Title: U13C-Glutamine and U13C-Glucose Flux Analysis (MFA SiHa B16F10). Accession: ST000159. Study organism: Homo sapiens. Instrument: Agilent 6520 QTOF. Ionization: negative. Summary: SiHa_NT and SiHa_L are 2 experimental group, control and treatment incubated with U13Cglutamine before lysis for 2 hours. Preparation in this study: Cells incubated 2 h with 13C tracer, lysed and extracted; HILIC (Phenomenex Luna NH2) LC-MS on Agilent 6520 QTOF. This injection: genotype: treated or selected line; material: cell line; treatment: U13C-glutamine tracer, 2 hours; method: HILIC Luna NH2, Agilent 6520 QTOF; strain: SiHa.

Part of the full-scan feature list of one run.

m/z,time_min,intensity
150.938,21.20,1.3e3
285.093,21.20,1.1e3
408.821,21.22,1.1e3
350.912,21.24,1.4e3
551.813,21.25,1.3e3
475.307,21.25,1.2e3
563.841,21.25,1.0e3
376.855,21.25,9.9e2
176.930,21.27,2.1e3
330.848,21.27,2.1e3
116.929,21.27,1.1e3
152.931,21.27,1.1e3
286.913,21.29,1.5e3
192.070,21.29,1.2e3
270.930,21.30,1.8e3
449.290,21.30,1.7e3
318.147,21.30,1.1e3
273.884,21.32,1.2e3
432.262,21.32,1.2e3
698.782,21.32,1.1e3
330.901,21.34,2.1e3
208.935,21.34,1.6e3
408.827,21.34,1.3e3
556.811,21.34,1.1e3
593.785,21.34,1.0e3
276.929,21.35,2.0e3
314.891,21.35,1.7e3
235.923,21.35,9.8e2
348.860,21.37,1.5e3
417.877,21.37,1.1e3
356.844,21.39,1.0e3
648.816,21.40,1.2e3
285.097,21.42,1.4e3
514.946,21.42,1.3e3
736.771,21.42,1.0e3
763.761,21.42,1.0e3
261.128,21.42,1.0e3
319.888,21.44,2.7e3
664.789,21.45,1.4e3
248.971,21.45,1.3e3
